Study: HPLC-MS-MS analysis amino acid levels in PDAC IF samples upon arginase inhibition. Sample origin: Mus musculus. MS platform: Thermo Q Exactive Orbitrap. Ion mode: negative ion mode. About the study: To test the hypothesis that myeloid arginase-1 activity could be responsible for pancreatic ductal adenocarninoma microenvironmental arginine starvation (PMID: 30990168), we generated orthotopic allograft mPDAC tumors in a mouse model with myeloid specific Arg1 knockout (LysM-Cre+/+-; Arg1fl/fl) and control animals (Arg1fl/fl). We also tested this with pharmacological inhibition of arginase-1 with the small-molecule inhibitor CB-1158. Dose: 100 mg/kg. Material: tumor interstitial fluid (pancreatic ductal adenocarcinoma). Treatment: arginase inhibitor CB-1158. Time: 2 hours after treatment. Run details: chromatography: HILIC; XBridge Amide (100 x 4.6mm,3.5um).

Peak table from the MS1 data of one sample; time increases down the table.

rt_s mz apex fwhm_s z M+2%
415 194.046 3.8e4 6 - -
416 86.025 2.7e5 11 - -
416 213.150 3.8e4 16 - -
416 176.961 1.8e4 13 - -
416 215.165 1.7e4 8 - -
418 293.066 2.5e4 8 - -
420 148.007 3.2e4 9 - -
420 262.060 2.8e4 6 - -
421 124.992 8.5e5 15 - -
421 140.976 5.0e5 11 - -
421 142.973 4.6e5 12 - -
421 195.976 2.8e5 11 - -
421 89.970 2.5e5 9 - -
421 193.979 2.3e5 11 - -
421 144.970 1.5e5 11 - -
421 197.973 1.4e5 12 - -
421 123.949 1.2e5 12 - -
421 125.946 1.1e5 12 - -
421 89.002 9.3e4 9 - -
421 106.923 6.6e4 9 - -
421 329.483 6.4e4 9 - -
421 330.481 5.6e4 9 - -
421 328.485 5.0e4 9 - -
421 127.944 3.5e4 11 - -
421 126.987 3.2e4 14 - -
421 354.986 2.8e4 8 - -
421 127.017 2.5e4 11 - -
421 250.976 2.5e4 9 - -
421 327.486 2.4e4 6 - -
421 464.987 1.7e4 6 - -
423 72.943 7.5e5 14 - -
423 87.973 3.6e5 12 - -
423 74.940 1.0e5 14 - -
423 108.920 5.9e4 12 - -
423 248.979 4.7e4 9 - -
423 301.983 4.3e4 11 - -
423 91.967 3.4e4 9 - -
423 303.980 3.4e4 8 - -
423 331.480 3.1e4 9 - -
423 199.970 2.9e4 6 - -
423 246.982 2.8e4 9 - -
423 216.906 2.2e4 11 - -
423 110.917 2.0e4 6 - -
424 96.987 3.5e5 15 - -
424 83.051 1.6e5 12 - -
424 128.039 1.2e5 9 - -
424 121.033 7.6e4 9 - -
424 112.999 6.1e4 9 - -
424 82.972 5.8e4 9 - -
424 128.075 5.5e4 6 - -
424 152.996 3.3e4 14 - -
424 152.012 3.3e4 6 - -
424 363.210 2.6e4 8 - -
424 194.059 2.3e4 6 - -
426 131.035 6.6e5 14 - -
426 164.012 5.7e5 10 - -
426 144.067 5.1e5 35 - -
426 131.045 2.9e5 16 - -
426 129.032 1.7e5 15 - -
426 166.009 1.6e5 10 - -
426 319.241 1.6e5 12 - -
426 169.029 1.3e5 10 - -
426 198.954 1.2e5 18 - -
426 134.049 9.2e4 9 - -
426 339.210 7.2e4 12 - -
426 181.027 5.6e4 8 - -
426 197.022 4.9e4 11 - -
426 321.238 4.5e4 12 - -
426 104.035 4.3e4 12 - -
426 276.932 4.0e4 15 - -
426 170.046 3.7e4 9 - -
427 158.082 8.4e5 25 - -
427 102.020 4.4e5 25 - -
427 393.278 4.3e5 18 1 30
427 114.031 3.8e5 6 - -
427 88.004 3.6e5 24 - -
427 162.843 3.0e5 6 - -
427 164.840 2.9e5 6 - -
427 175.025 2.8e5 7 - -
427 195.011 2.6e5 6 - -
427 139.985 2.4e5 6 - -
427 155.046 2.1e5 7 - -
427 286.912 2.0e5 4 - -
427 159.066 1.8e5 25 - -
427 115.004 1.7e5 18 - -
427 178.051 1.4e5 9 - -
427 232.925 1.2e5 4 - -
427 171.078 5.2e4 11 - -
429 185.022 8.4e5 6 - -
429 116.972 7.7e5 6 - -
429 130.957 6.0e5 9 - -
429 148.991 6.0e5 6 - -
429 163.840 5.8e5 6 - -
429 190.036 5.4e5 7 - -
429 229.048 5.1e5 4 - -
429 147.066 5.0e5 6 - -
429 220.971 4.6e5 9 - -
429 250.981 4.6e5 7 - -
429 217.003 4.5e5 9 - -
429 165.837 4.3e5 6 - -
